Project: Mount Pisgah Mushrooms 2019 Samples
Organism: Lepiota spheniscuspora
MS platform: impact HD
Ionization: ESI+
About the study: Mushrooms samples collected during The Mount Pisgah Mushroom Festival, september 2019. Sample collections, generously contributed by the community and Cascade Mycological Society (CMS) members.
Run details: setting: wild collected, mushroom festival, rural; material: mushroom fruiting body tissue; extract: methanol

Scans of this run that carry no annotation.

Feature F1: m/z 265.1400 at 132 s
MZ:120.0542 | y:999
MZ:72.0484 | y:302
MZ:166.0640 | y:143
MZ:116.0431 | y:125
MZ:103.0257 | y:105
MZ:121.0558 | y:72
MZ:110.0443 | y:37
MZ:149.0361 | y:32

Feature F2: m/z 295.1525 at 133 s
MZ:136.0509 | y:999
MZ:119.0223 | y:173
MZ:91.0243 | y:124
MZ:137.0534 | y:58
MZ:188.0874 | y:47

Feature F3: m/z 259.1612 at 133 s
MZ:154.0997 | y:999
MZ:200.1087 | y:770
MZ:98.0312 | y:461
MZ:125.0703 | y:304
MZ:128.0562 | y:187
MZ:146.0685 | y:174
MZ:86.0300 | y:144
MZ:259.1605 | y:73
MZ:155.1023 | y:70
MZ:112.0485 | y:65

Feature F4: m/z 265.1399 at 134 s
MZ:120.0541 | y:999
MZ:116.0451 | y:207
MZ:72.0485 | y:175
MZ:121.0564 | y:131
MZ:103.0259 | y:118
MZ:70.0316 | y:72
MZ:166.0637 | y:57
MZ:84.0476 | y:40
MZ:110.0462 | y:37
MZ:130.0405 | y:36

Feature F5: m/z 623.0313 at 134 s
MZ:623.0305 | y:999
MZ:540.0036 | y:814
MZ:477.9852 | y:329
MZ:558.0145 | y:245
MZ:475.9890 | y:193
MZ:393.9638 | y:156
MZ:455.9838 | y:141
MZ:415.9664 | y:116
MZ:331.9442 | y:109
MZ:413.9714 | y:90

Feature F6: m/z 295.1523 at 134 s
MZ:136.0513 | y:999
MZ:216.1212 | y:763
MZ:234.1313 | y:591
MZ:119.0236 | y:418
MZ:185.0779 | y:337
MZ:91.0245 | y:318
MZ:110.0438 | y:270
MZ:155.0257 | y:268
MZ:188.1231 | y:232
MZ:183.0221 | y:217

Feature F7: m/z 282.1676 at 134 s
MZ:236.1591 | y:999
MZ:110.0433 | y:180
MZ:136.0355 | y:155
MZ:162.0204 | y:106
MZ:84.0518 | y:81
MZ:282.1641 | y:80
MZ:211.1621 | y:80
MZ:209.1452 | y:69
MZ:238.1743 | y:56
MZ:237.1596 | y:55

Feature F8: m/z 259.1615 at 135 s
MZ:154.0994 | y:999
MZ:200.1086 | y:732
MZ:98.0313 | y:448
MZ:125.0702 | y:263
MZ:146.0690 | y:238
MZ:128.0563 | y:187
MZ:120.0546 | y:180
MZ:86.0304 | y:145
MZ:112.0492 | y:103
MZ:155.1018 | y:84

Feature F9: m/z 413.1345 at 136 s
MZ:136.0371 | y:999
MZ:162.0188 | y:739
MZ:281.0855 | y:308
MZ:137.0398 | y:95
MZ:163.0212 | y:65
MZ:120.0402 | y:46
MZ:110.0429 | y:39
MZ:236.1584 | y:39
MZ:282.0873 | y:34

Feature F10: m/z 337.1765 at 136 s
MZ:216.1205 | y:999
MZ:234.1322 | y:987
MZ:188.1228 | y:223
MZ:217.1236 | y:123
MZ:235.1355 | y:93
MZ:198.1070 | y:41
MZ:132.0554 | y:36
MZ:119.0455 | y:35
MZ:129.0762 | y:34
MZ:293.1825 | y:30

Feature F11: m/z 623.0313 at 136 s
MZ:623.0309 | y:999
MZ:540.0035 | y:839
MZ:477.9850 | y:326
MZ:558.0151 | y:242
MZ:475.9897 | y:164
MZ:455.9828 | y:154
MZ:393.9631 | y:142
MZ:415.9651 | y:118
MZ:413.9691 | y:89
MZ:541.0093 | y:82

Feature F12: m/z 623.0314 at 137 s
MZ:623.0316 | y:999
MZ:540.0034 | y:905
MZ:477.9853 | y:340
MZ:558.0162 | y:321
MZ:455.9817 | y:183
MZ:475.9877 | y:183
MZ:393.9636 | y:158
MZ:415.9649 | y:128
MZ:413.9698 | y:120
MZ:331.9439 | y:96

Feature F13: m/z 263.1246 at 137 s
MZ:120.0544 | y:999
MZ:116.0439 | y:206
MZ:103.0265 | y:133
MZ:70.0328 | y:78
MZ:121.0570 | y:77

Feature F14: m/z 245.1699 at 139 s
MZ:86.0660 | y:999
MZ:185.0867 | y:136
MZ:125.9984 | y:116
MZ:84.0134 | y:107
MZ:120.0542 | y:89
MZ:228.0971 | y:87
MZ:84.0501 | y:85
MZ:105.0422 | y:76
MZ:129.0425 | y:73
MZ:187.0555 | y:52

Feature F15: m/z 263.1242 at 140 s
MZ:120.0542 | y:999
MZ:116.0439 | y:227
MZ:103.0259 | y:109
MZ:121.0561 | y:64
MZ:70.0333 | y:53
MZ:84.0506 | y:32

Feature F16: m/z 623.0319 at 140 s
MZ:623.0313 | y:999
MZ:540.0026 | y:859
MZ:477.9843 | y:331
MZ:558.0142 | y:269
MZ:393.9612 | y:181
MZ:475.9888 | y:178
MZ:413.9675 | y:146
MZ:455.9831 | y:141
MZ:415.9657 | y:115
MZ:331.9423 | y:91

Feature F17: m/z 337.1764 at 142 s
MZ:234.1320 | y:999
MZ:216.1199 | y:143
MZ:235.1356 | y:127
MZ:132.0550 | y:35

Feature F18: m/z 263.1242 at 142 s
MZ:120.0543 | y:999
MZ:116.0437 | y:277
MZ:103.0256 | y:119
MZ:121.0579 | y:70
MZ:70.0323 | y:69

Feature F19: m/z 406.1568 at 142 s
MZ:131.0270 | y:999
MZ:161.9995 | y:294
MZ:259.0957 | y:279
MZ:179.0276 | y:260
MZ:174.0733 | y:227
MZ:99.0516 | y:99
MZ:331.1203 | y:96
MZ:130.0244 | y:81
MZ:75.9898 | y:71
MZ:233.0413 | y:67

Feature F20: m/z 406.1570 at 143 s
MZ:131.0271 | y:999
MZ:161.9994 | y:297
MZ:259.0955 | y:250
MZ:179.0272 | y:229
MZ:174.0733 | y:212
MZ:99.0518 | y:109
MZ:75.9900 | y:104
MZ:130.0243 | y:103
MZ:331.1205 | y:90
MZ:132.0301 | y:81

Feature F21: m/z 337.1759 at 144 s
MZ:234.1314 | y:999
MZ:129.0770 | y:133
MZ:235.1362 | y:123
MZ:321.1320 | y:106
MZ:174.0659 | y:98
MZ:86.0661 | y:93
MZ:84.0508 | y:89
MZ:216.1220 | y:77
MZ:110.0425 | y:77
MZ:275.1251 | y:76

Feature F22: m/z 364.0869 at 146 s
MZ:261.0182 | y:999
MZ:129.0762 | y:209
MZ:110.0442 | y:170
MZ:262.0209 | y:149
MZ:185.0771 | y:124
MZ:86.0660 | y:121
MZ:116.0448 | y:80
MZ:84.0501 | y:79
MZ:233.1116 | y:78
MZ:84.0147 | y:77

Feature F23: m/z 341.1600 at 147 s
MZ:273.1085 | y:999
MZ:263.1241 | y:627
MZ:265.1399 | y:589
MZ:245.1120 | y:588
MZ:247.1277 | y:495
MZ:235.1277 | y:428
MZ:291.1212 | y:423
MZ:229.1167 | y:398
MZ:309.1313 | y:381
MZ:217.1157 | y:333

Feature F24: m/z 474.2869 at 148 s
MZ:129.0769 | y:999
MZ:230.1326 | y:237
MZ:260.1812 | y:208
MZ:474.2877 | y:174
MZ:84.0500 | y:140
MZ:212.1205 | y:89
MZ:325.1763 | y:79
MZ:243.1555 | y:68
MZ:130.0806 | y:67
MZ:361.2348 | y:47

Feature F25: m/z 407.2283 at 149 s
MZ:230.1236 | y:999
MZ:323.1850 | y:911
MZ:129.0777 | y:666
MZ:164.0848 | y:652
MZ:84.0507 | y:585
MZ:120.0547 | y:511
MZ:185.0771 | y:465
MZ:186.0871 | y:403
MZ:212.1111 | y:387
MZ:86.0655 | y:356

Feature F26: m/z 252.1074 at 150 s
MZ:188.0867 | y:999
MZ:160.0897 | y:211
MZ:178.1017 | y:181
MZ:234.0953 | y:174
MZ:109.0248 | y:121
MZ:189.0907 | y:114
MZ:206.0991 | y:113
MZ:122.0335 | y:97
MZ:118.0383 | y:69
MZ:136.0508 | y:61

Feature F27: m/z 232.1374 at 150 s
MZ:118.0233 | y:999
MZ:90.0250 | y:410
MZ:72.0120 | y:246
MZ:88.0093 | y:199
MZ:188.0866 | y:120
MZ:160.0889 | y:57
MZ:127.0076 | y:47
MZ:60.0105 | y:43
MZ:213.0826 | y:43
MZ:187.0673 | y:42

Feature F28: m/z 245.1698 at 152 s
MZ:185.0869 | y:999
MZ:86.0660 | y:434
MZ:227.1018 | y:146
MZ:186.0906 | y:111
MZ:91.0246 | y:40
MZ:226.1370 | y:34

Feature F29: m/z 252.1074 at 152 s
MZ:206.0987 | y:999
MZ:160.0897 | y:755
MZ:216.0838 | y:532
MZ:178.1017 | y:494
MZ:132.0557 | y:470
MZ:122.0337 | y:407
MZ:234.0954 | y:342
MZ:118.0381 | y:241
MZ:110.0322 | y:158
MZ:207.1019 | y:101

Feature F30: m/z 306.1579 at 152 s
MZ:306.1577 | y:999
MZ:274.0936 | y:651
MZ:190.1023 | y:579
MZ:148.0525 | y:452
MZ:200.0880 | y:429
MZ:246.0967 | y:425
MZ:228.0842 | y:390
MZ:218.0993 | y:368
MZ:292.1045 | y:290
MZ:172.0900 | y:232

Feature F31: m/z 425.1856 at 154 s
MZ:266.1240 | y:999
MZ:248.1126 | y:847
MZ:320.1376 | y:497
MZ:341.1396 | y:485
MZ:264.1091 | y:480
MZ:110.0437 | y:321
MZ:204.1183 | y:282
MZ:389.1614 | y:276
MZ:116.0431 | y:253
MZ:129.0767 | y:228

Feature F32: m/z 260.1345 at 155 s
MZ:100.0110 | y:999
MZ:128.0087 | y:888
MZ:85.9935 | y:675
MZ:146.0205 | y:554
MZ:120.0537 | y:228
MZ:98.9789 | y:114
MZ:241.0912 | y:113
MZ:118.0242 | y:103
MZ:88.0077 | y:90
MZ:103.0272 | y:85

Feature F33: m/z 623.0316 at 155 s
MZ:623.0317 | y:999
MZ:540.0038 | y:747
MZ:477.9841 | y:302
MZ:558.0177 | y:227
MZ:475.9909 | y:165
MZ:393.9628 | y:162
MZ:455.9814 | y:154
MZ:541.0078 | y:110
MZ:415.9642 | y:89
MZ:331.9438 | y:83

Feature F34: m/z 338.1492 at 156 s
MZ:320.1387 | y:999
MZ:120.0543 | y:322
MZ:273.1074 | y:238
MZ:338.1495 | y:172
MZ:265.1403 | y:170
MZ:129.0763 | y:168
MZ:321.1433 | y:166
MZ:247.1292 | y:165
MZ:84.0504 | y:158
MZ:263.1242 | y:139

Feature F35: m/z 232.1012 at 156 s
MZ:100.9951 | y:999
MZ:86.0662 | y:903
MZ:100.0106 | y:808
MZ:72.9968 | y:326
MZ:168.0804 | y:202
MZ:127.0061 | y:186
MZ:132.0766 | y:143
MZ:105.0422 | y:140
MZ:84.0501 | y:127
MZ:126.0299 | y:126

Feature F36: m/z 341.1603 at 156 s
MZ:273.1091 | y:999
MZ:265.1403 | y:683
MZ:263.1241 | y:682
MZ:245.1127 | y:529
MZ:247.1281 | y:519
MZ:235.1273 | y:481
MZ:291.1207 | y:456
MZ:309.1321 | y:442
MZ:229.1165 | y:339
MZ:217.1156 | y:327

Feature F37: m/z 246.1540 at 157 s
MZ:132.0404 | y:999
MZ:86.0296 | y:969
MZ:88.0090 | y:510
MZ:190.1029 | y:300
MZ:105.0423 | y:220
MZ:102.0266 | y:199
MZ:104.0431 | y:172
MZ:114.0286 | y:69
MZ:133.0454 | y:59
MZ:74.0281 | y:41

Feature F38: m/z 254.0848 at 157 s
MZ:213.0605 | y:999
MZ:214.0660 | y:165
MZ:206.0990 | y:135
MZ:160.0887 | y:124
MZ:237.1436 | y:105
MZ:132.0557 | y:82
MZ:178.1017 | y:78
MZ:122.0352 | y:68
MZ:118.0381 | y:66
MZ:234.0970 | y:51

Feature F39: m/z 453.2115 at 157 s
MZ:350.1432 | y:999
MZ:409.2199 | y:591
MZ:351.1464 | y:232
MZ:410.2213 | y:149
MZ:333.1163 | y:148
MZ:315.1052 | y:139
MZ:332.1331 | y:114
MZ:127.0069 | y:72
MZ:305.1194 | y:61
MZ:352.1447 | y:51

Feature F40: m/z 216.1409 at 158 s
MZ:102.0267 | y:999
MZ:74.0282 | y:502
MZ:159.0570 | y:351
MZ:170.1322 | y:91
MZ:160.0595 | y:41
MZ:103.0295 | y:39

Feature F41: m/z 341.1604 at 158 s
MZ:273.1095 | y:999
MZ:265.1398 | y:733
MZ:263.1237 | y:720
MZ:235.1280 | y:676
MZ:245.1124 | y:621
MZ:247.1282 | y:529
MZ:229.1156 | y:457
MZ:291.1204 | y:442
MZ:309.1310 | y:362
MZ:217.1153 | y:314

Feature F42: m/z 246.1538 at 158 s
MZ:158.0740 | y:999
MZ:202.0672 | y:415
MZ:172.0907 | y:342
MZ:86.0303 | y:170
MZ:105.0420 | y:156
MZ:132.0401 | y:154
MZ:190.1026 | y:121
MZ:88.0093 | y:111
MZ:159.0782 | y:100
MZ:203.0726 | y:77

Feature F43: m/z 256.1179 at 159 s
MZ:213.0603 | y:999
MZ:256.1182 | y:945
MZ:214.0658 | y:240
MZ:169.0670 | y:43

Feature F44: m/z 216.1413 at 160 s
MZ:102.0270 | y:999
MZ:74.0280 | y:527
MZ:170.1349 | y:110
MZ:103.0285 | y:62
MZ:170.0760 | y:44
MZ:84.9291 | y:42
MZ:115.0255 | y:30

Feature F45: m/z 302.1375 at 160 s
MZ:159.0693 | y:999
MZ:132.0559 | y:400
MZ:170.0387 | y:150
MZ:110.0425 | y:148
MZ:86.0664 | y:145
MZ:114.0264 | y:129
MZ:130.0416 | y:126
MZ:120.0537 | y:118
MZ:126.0300 | y:113
MZ:160.0722 | y:102

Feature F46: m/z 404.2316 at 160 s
MZ:129.0769 | y:999
MZ:86.0661 | y:995
MZ:363.0882 | y:925
MZ:317.0820 | y:903
MZ:110.0440 | y:648
MZ:70.0336 | y:643
MZ:345.0768 | y:623
MZ:215.1211 | y:579
MZ:299.0689 | y:520
MZ:303.1520 | y:484

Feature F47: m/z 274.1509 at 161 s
MZ:114.0280 | y:999
MZ:84.0141 | y:260
MZ:160.0381 | y:248
MZ:142.0255 | y:222
MZ:226.0682 | y:220
MZ:184.1125 | y:163
MZ:166.1006 | y:124
MZ:120.0541 | y:104
MZ:68.0169 | y:101
MZ:96.0148 | y:73

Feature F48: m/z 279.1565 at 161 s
MZ:120.0542 | y:999
MZ:86.0657 | y:516
MZ:176.1215 | y:298
MZ:166.0629 | y:159
MZ:84.0158 | y:123
MZ:69.0373 | y:90
MZ:121.0578 | y:89
MZ:110.0432 | y:78
MZ:236.1593 | y:77
MZ:129.0753 | y:69

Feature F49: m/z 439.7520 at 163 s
MZ:157.1106 | y:999
MZ:185.1081 | y:290
MZ:86.0661 | y:285
MZ:283.1620 | y:263
MZ:209.0744 | y:197
MZ:181.0770 | y:187
MZ:169.1128 | y:157
MZ:371.2315 | y:149
MZ:437.2313 | y:144
MZ:272.1580 | y:130

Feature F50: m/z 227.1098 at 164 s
MZ:98.0312 | y:999
MZ:87.0138 | y:280
MZ:116.0437 | y:248
MZ:70.0327 | y:211
MZ:86.0294 | y:41
MZ:95.0563 | y:41
MZ:69.0006 | y:38

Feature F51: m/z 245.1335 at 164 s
MZ:209.1098 | y:999
MZ:140.0827 | y:767
MZ:95.0564 | y:474
MZ:166.1008 | y:342
MZ:158.0951 | y:326
MZ:184.1130 | y:324
MZ:123.0543 | y:295
MZ:128.0451 | y:286
MZ:100.0474 | y:249
MZ:129.0479 | y:199

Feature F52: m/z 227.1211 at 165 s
MZ:207.1302 | y:999
MZ:98.0313 | y:538
MZ:95.0313 | y:296
MZ:225.1424 | y:232
MZ:96.0382 | y:171
MZ:87.0138 | y:170
MZ:109.0487 | y:160
MZ:70.0327 | y:136
MZ:208.1325 | y:125
MZ:116.0438 | y:120

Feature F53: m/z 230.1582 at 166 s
MZ:98.0311 | y:999
MZ:116.0434 | y:296
MZ:127.0075 | y:273
MZ:87.0141 | y:271
MZ:138.0291 | y:128
MZ:70.0325 | y:99
MZ:121.0023 | y:93
MZ:182.0785 | y:85
MZ:189.0688 | y:71
MZ:124.9903 | y:51

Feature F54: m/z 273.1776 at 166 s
MZ:154.0994 | y:999
MZ:214.1254 | y:798
MZ:98.0315 | y:311
MZ:128.0568 | y:275
MZ:125.0702 | y:222
MZ:127.0064 | y:169
MZ:86.0295 | y:138
MZ:215.1281 | y:91
MZ:111.0280 | y:62
MZ:155.1033 | y:59

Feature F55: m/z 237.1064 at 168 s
MZ:193.1136 | y:999
MZ:136.0383 | y:569
MZ:166.1006 | y:178
MZ:148.0881 | y:128
MZ:194.1168 | y:83
MZ:137.0429 | y:62
MZ:149.0470 | y:58
MZ:120.0177 | y:50
MZ:192.0816 | y:36
MZ:150.1039 | y:34

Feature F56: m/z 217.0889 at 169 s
MZ:155.0469 | y:999
MZ:173.0591 | y:577
MZ:111.0168 | y:567
MZ:83.0182 | y:439
MZ:113.0323 | y:307
MZ:101.0323 | y:235
MZ:127.0496 | y:203
MZ:217.0884 | y:89
MZ:129.0302 | y:65
MZ:156.0491 | y:65

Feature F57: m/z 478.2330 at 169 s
MZ:185.0777 | y:999
MZ:416.2292 | y:184
MZ:186.0809 | y:112
MZ:434.2401 | y:57
MZ:187.0741 | y:50
MZ:417.2327 | y:48
MZ:184.0693 | y:44
MZ:127.0055 | y:38
MZ:125.9994 | y:37
MZ:460.2213 | y:37

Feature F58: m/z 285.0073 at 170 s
MZ:108.0165 | y:999
MZ:92.0198 | y:721
MZ:155.9883 | y:668
MZ:177.1183 | y:175
MZ:205.1134 | y:148
MZ:134.0356 | y:142
MZ:233.1110 | y:106
MZ:129.9901 | y:95
MZ:109.0201 | y:89
MZ:207.1297 | y:89

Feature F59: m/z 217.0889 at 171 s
MZ:171.0698 | y:999
MZ:158.0617 | y:784
MZ:118.0384 | y:544
MZ:91.0240 | y:160
MZ:157.0531 | y:141
MZ:163.0530 | y:109
MZ:135.0547 | y:104
MZ:172.0775 | y:93
MZ:111.0178 | y:86
MZ:120.0546 | y:81

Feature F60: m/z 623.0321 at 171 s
MZ:623.0306 | y:999
MZ:540.0038 | y:849
MZ:477.9855 | y:289
MZ:558.0142 | y:237
MZ:475.9900 | y:167
MZ:393.9619 | y:164
MZ:455.9827 | y:148
MZ:413.9702 | y:111
MZ:415.9661 | y:104
MZ:541.0077 | y:88

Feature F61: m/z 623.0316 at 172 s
MZ:623.0318 | y:999
MZ:540.0031 | y:830
MZ:477.9844 | y:281
MZ:558.0141 | y:272
MZ:393.9624 | y:175
MZ:475.9912 | y:162
MZ:455.9815 | y:140
MZ:331.9428 | y:88
MZ:413.9691 | y:84
MZ:415.9646 | y:80

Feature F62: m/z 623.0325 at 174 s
MZ:623.0323 | y:999
MZ:540.0035 | y:879
MZ:477.9842 | y:340
MZ:558.0142 | y:258
MZ:393.9622 | y:202
MZ:455.9813 | y:200
MZ:475.9895 | y:179
MZ:413.9696 | y:132
MZ:415.9644 | y:106
MZ:331.9439 | y:105

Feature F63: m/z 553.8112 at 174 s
MZ:86.0655 | y:999
MZ:229.1024 | y:881
MZ:300.1419 | y:866
MZ:512.3099 | y:720
MZ:157.1109 | y:596
MZ:129.0759 | y:585
MZ:116.0443 | y:544
MZ:468.2835 | y:544
MZ:185.0765 | y:495
MZ:70.0328 | y:490

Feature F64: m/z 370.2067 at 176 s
MZ:267.1382 | y:999
MZ:141.0238 | y:205
MZ:268.1407 | y:150
MZ:269.1241 | y:58
MZ:326.2166 | y:56
MZ:136.9924 | y:55
MZ:283.1354 | y:42
MZ:127.0866 | y:40
MZ:125.9987 | y:30

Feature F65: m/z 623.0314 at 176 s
MZ:623.0316 | y:999
MZ:540.0034 | y:857
MZ:477.9845 | y:328
MZ:558.0156 | y:256
MZ:393.9634 | y:176
MZ:475.9887 | y:175
MZ:455.9807 | y:131
MZ:415.9661 | y:107
MZ:541.0082 | y:96
MZ:413.9698 | y:84

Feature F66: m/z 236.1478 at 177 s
MZ:105.0421 | y:999
MZ:190.1385 | y:372
MZ:120.0540 | y:206
MZ:134.0711 | y:187
MZ:103.0258 | y:155
MZ:106.0460 | y:59
MZ:164.0128 | y:47
MZ:191.1403 | y:40
MZ:236.1483 | y:39
MZ:150.0326 | y:34

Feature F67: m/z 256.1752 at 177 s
MZ:96.0521 | y:999
MZ:142.0616 | y:579
MZ:99.0530 | y:185
MZ:237.1200 | y:171
MZ:127.0856 | y:170
MZ:112.0851 | y:150
MZ:210.1667 | y:123
MZ:152.0868 | y:110
MZ:256.1732 | y:109
MZ:168.0604 | y:107

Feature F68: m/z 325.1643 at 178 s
MZ:265.1405 | y:999
MZ:229.1162 | y:497
MZ:247.1284 | y:495
MZ:325.1640 | y:292
MZ:219.1313 | y:249
MZ:237.1450 | y:187
MZ:293.1355 | y:176
MZ:109.0125 | y:141
MZ:201.1192 | y:114
MZ:266.1426 | y:109

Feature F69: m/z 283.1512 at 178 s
MZ:177.1177 | y:999
MZ:205.1147 | y:706
MZ:207.1312 | y:469
MZ:233.1122 | y:467
MZ:137.0350 | y:312
MZ:179.1327 | y:227
MZ:189.1187 | y:206
MZ:121.0500 | y:182
MZ:81.0140 | y:178
MZ:105.0426 | y:160

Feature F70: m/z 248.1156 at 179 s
MZ:159.0612 | y:999
MZ:109.0738 | y:160
MZ:88.9758 | y:112
MZ:160.0641 | y:75
MZ:127.0862 | y:75
MZ:104.9721 | y:42
MZ:75.9897 | y:42
MZ:161.0581 | y:39
MZ:99.0521 | y:39
MZ:97.0721 | y:37

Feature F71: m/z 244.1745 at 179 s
MZ:84.0502 | y:999
MZ:102.0631 | y:640
MZ:130.0609 | y:492
MZ:159.0613 | y:102
MZ:72.0485 | y:66
MZ:198.1660 | y:62
MZ:85.0534 | y:46
MZ:82.0339 | y:33
MZ:103.0660 | y:33
MZ:131.0633 | y:32

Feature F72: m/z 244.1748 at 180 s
MZ:84.0503 | y:999
MZ:102.0629 | y:639
MZ:130.0607 | y:322
MZ:72.0487 | y:94
MZ:85.0540 | y:45
MZ:82.0352 | y:38
MZ:198.1650 | y:33

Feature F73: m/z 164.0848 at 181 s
MZ:105.0417 | y:999
MZ:103.0257 | y:321
MZ:79.0228 | y:160
MZ:77.0066 | y:85
MZ:106.0453 | y:75
MZ:105.0159 | y:55
MZ:95.0194 | y:48

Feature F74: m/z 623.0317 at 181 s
MZ:623.0316 | y:999
MZ:540.0039 | y:810
MZ:477.9857 | y:310
MZ:558.0165 | y:272
MZ:393.9633 | y:191
MZ:475.9897 | y:164
MZ:455.9825 | y:142
MZ:415.9671 | y:120
MZ:413.9702 | y:119
MZ:541.0049 | y:91

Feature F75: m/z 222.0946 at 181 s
MZ:105.0419 | y:999
MZ:79.0238 | y:154
MZ:134.0739 | y:109
MZ:103.0256 | y:91
MZ:106.0448 | y:79
MZ:122.0698 | y:74
MZ:204.1164 | y:63
MZ:176.1220 | y:57
MZ:120.0530 | y:51
MZ:190.1018 | y:50

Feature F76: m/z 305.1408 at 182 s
MZ:159.0612 | y:999
MZ:127.0865 | y:138
MZ:109.0737 | y:113
MZ:115.9906 | y:107
MZ:75.9909 | y:85
MZ:160.0641 | y:75
MZ:162.0011 | y:70
MZ:99.0513 | y:63
MZ:287.1295 | y:61
MZ:88.9762 | y:60

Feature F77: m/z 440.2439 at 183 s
MZ:192.1186 | y:999
MZ:251.1709 | y:210
MZ:193.1225 | y:164
MZ:396.2523 | y:129
MZ:291.1927 | y:113
MZ:234.1434 | y:105
MZ:236.1119 | y:77
MZ:209.1457 | y:58
MZ:438.2423 | y:58
MZ:86.0666 | y:50

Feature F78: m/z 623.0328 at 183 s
MZ:623.0314 | y:999
MZ:540.0037 | y:837
MZ:477.9846 | y:277
MZ:558.0127 | y:271
MZ:475.9895 | y:176
MZ:393.9632 | y:169
MZ:455.9830 | y:148
MZ:415.9665 | y:111
MZ:413.9683 | y:102
MZ:541.0079 | y:86

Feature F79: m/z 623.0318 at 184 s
MZ:623.0312 | y:999
MZ:540.0045 | y:888
MZ:477.9849 | y:306
MZ:558.0160 | y:232
MZ:475.9891 | y:192
MZ:393.9633 | y:159
MZ:455.9819 | y:139
MZ:413.9705 | y:124
MZ:415.9651 | y:92
MZ:541.0074 | y:87

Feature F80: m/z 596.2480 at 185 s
MZ:208.0419 | y:999
MZ:159.0612 | y:911
MZ:238.0544 | y:737
MZ:287.1293 | y:375
MZ:512.2028 | y:373
MZ:256.0664 | y:319
MZ:274.0782 | y:244
MZ:130.0246 | y:243
MZ:179.0275 | y:231
MZ:305.1409 | y:195

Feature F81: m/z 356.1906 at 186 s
MZ:127.0067 | y:999
MZ:253.1212 | y:467
MZ:312.1987 | y:170
MZ:139.0080 | y:147
MZ:127.0862 | y:89
MZ:128.0090 | y:63
MZ:186.0853 | y:59
MZ:254.1238 | y:56
MZ:105.0422 | y:44
MZ:129.0027 | y:39

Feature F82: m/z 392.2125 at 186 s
MZ:159.0613 | y:999
MZ:161.9994 | y:178
MZ:179.0278 | y:141
MZ:127.0862 | y:130
MZ:287.1292 | y:126
MZ:160.0646 | y:85
MZ:202.1071 | y:70
MZ:247.0591 | y:60
MZ:143.9870 | y:48
MZ:75.9899 | y:47

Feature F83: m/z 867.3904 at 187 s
MZ:434.1893 | y:999
MZ:287.1294 | y:596
MZ:305.1408 | y:467
MZ:359.1544 | y:251
MZ:179.0277 | y:247
MZ:435.1926 | y:237
MZ:159.0614 | y:200
MZ:202.1074 | y:160
MZ:288.1284 | y:100
MZ:306.1439 | y:75

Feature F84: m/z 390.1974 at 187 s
MZ:159.0615 | y:999
MZ:161.9996 | y:171
MZ:287.1287 | y:147
MZ:216.1409 | y:137
MZ:127.0857 | y:136
MZ:179.0280 | y:131
MZ:185.0777 | y:86
MZ:247.0586 | y:82
MZ:160.0649 | y:72
MZ:202.1070 | y:72

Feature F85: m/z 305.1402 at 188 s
MZ:159.0615 | y:999
MZ:246.2063 | y:282
MZ:286.2027 | y:217
MZ:127.0857 | y:153
MZ:161.9989 | y:151
MZ:109.0743 | y:136
MZ:115.9903 | y:93
MZ:179.0256 | y:88
MZ:105.0425 | y:86
MZ:75.9902 | y:82

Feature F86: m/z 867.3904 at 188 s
MZ:434.1905 | y:999
MZ:287.1291 | y:662
MZ:305.1412 | y:426
MZ:159.0621 | y:347
MZ:179.0280 | y:341
MZ:359.1532 | y:212
MZ:456.1673 | y:210
MZ:202.1060 | y:194
MZ:435.1948 | y:141
MZ:162.0014 | y:105

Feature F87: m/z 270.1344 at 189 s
MZ:105.0416 | y:999
MZ:134.0714 | y:300
MZ:224.1252 | y:100
MZ:106.0453 | y:96
MZ:199.0673 | y:95
MZ:103.0262 | y:87
MZ:127.0071 | y:77
MZ:79.0238 | y:55
MZ:270.1318 | y:45
MZ:137.0708 | y:43

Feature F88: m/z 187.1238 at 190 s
MZ:100.0830 | y:999
MZ:169.1113 | y:391
MZ:187.1236 | y:340
MZ:126.0655 | y:251
MZ:143.0940 | y:175
MZ:126.1011 | y:140
MZ:83.0546 | y:140
MZ:101.0864 | y:122
MZ:67.0211 | y:76
MZ:98.0684 | y:61

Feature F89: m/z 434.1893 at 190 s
MZ:159.0613 | y:999
MZ:179.0276 | y:277
MZ:161.9997 | y:251
MZ:287.1292 | y:248
MZ:127.0863 | y:152
MZ:202.1068 | y:136
MZ:160.0646 | y:98
MZ:359.1530 | y:84
MZ:233.0430 | y:77
MZ:75.9912 | y:69

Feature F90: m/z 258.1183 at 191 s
MZ:152.0837 | y:999
MZ:105.0412 | y:454
MZ:194.0997 | y:436
MZ:166.1012 | y:359
MZ:127.0056 | y:291
MZ:82.0337 | y:249
MZ:166.0623 | y:240
MZ:152.0492 | y:191
MZ:153.0897 | y:155
MZ:91.0244 | y:136

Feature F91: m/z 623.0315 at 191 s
MZ:623.0314 | y:999
MZ:540.0032 | y:768
MZ:477.9849 | y:292
MZ:558.0151 | y:222
MZ:393.9634 | y:170
MZ:475.9886 | y:140
MZ:455.9826 | y:118
MZ:413.9693 | y:107
MZ:415.9639 | y:89
MZ:331.9435 | y:89

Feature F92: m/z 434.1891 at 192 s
MZ:159.0613 | y:999
MZ:161.9996 | y:290
MZ:287.1283 | y:216
MZ:179.0279 | y:213
MZ:202.1065 | y:181
MZ:127.0856 | y:168
MZ:160.0643 | y:106
MZ:359.1523 | y:97
MZ:130.0260 | y:81
MZ:75.9895 | y:68

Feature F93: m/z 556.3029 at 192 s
MZ:512.3112 | y:999
MZ:453.2364 | y:763
MZ:185.0782 | y:501
MZ:513.3146 | y:371
MZ:127.0069 | y:302
MZ:186.0840 | y:264
MZ:454.2395 | y:235
MZ:177.0122 | y:224
MZ:435.2256 | y:192
MZ:514.3130 | y:127

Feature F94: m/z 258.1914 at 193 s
MZ:98.0676 | y:999
MZ:116.0801 | y:665
MZ:144.0781 | y:438
MZ:88.0096 | y:217
MZ:86.0663 | y:88
MZ:69.0374 | y:83
MZ:212.1819 | y:78
MZ:99.0706 | y:56
MZ:117.0840 | y:36

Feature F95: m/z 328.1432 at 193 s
MZ:292.1195 | y:999
MZ:282.1349 | y:817
MZ:310.1319 | y:786
MZ:264.1234 | y:229
MZ:86.0657 | y:208
MZ:183.0471 | y:203
MZ:180.0608 | y:193
MZ:212.1829 | y:172
MZ:196.0548 | y:170
MZ:195.0473 | y:169

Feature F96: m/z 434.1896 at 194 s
MZ:159.0610 | y:999
MZ:277.1767 | y:345
MZ:287.1280 | y:257
MZ:179.0282 | y:244
MZ:162.0002 | y:191
MZ:127.0859 | y:183
MZ:202.1080 | y:179
MZ:160.0657 | y:95
MZ:359.1557 | y:94
MZ:99.0516 | y:69

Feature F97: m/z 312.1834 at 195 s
MZ:105.0420 | y:999
MZ:312.1844 | y:387
MZ:185.0785 | y:126
MZ:310.2246 | y:92
MZ:190.1036 | y:88
MZ:254.1958 | y:85
MZ:103.0259 | y:78
MZ:95.0564 | y:73
MZ:140.0832 | y:61
MZ:79.0243 | y:56

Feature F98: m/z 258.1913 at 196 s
MZ:88.0092 | y:999
MZ:98.0675 | y:174
MZ:144.0780 | y:112
MZ:116.0802 | y:84
MZ:212.1836 | y:46
MZ:127.0071 | y:38
MZ:86.0662 | y:35
MZ:105.0433 | y:31

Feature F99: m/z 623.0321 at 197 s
MZ:623.0314 | y:999
MZ:540.0040 | y:834
MZ:477.9856 | y:289
MZ:558.0142 | y:237
MZ:475.9908 | y:173
MZ:393.9628 | y:138
MZ:455.9834 | y:128
MZ:415.9656 | y:110
MZ:413.9709 | y:89
MZ:541.0086 | y:77

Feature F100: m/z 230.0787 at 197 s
MZ:127.0061 | y:999
MZ:105.0415 | y:573
MZ:186.0934 | y:237
MZ:174.0579 | y:93
MZ:91.0239 | y:86
MZ:151.1010 | y:84
MZ:212.0863 | y:82
MZ:125.0829 | y:74
MZ:99.9935 | y:74
MZ:187.0998 | y:68
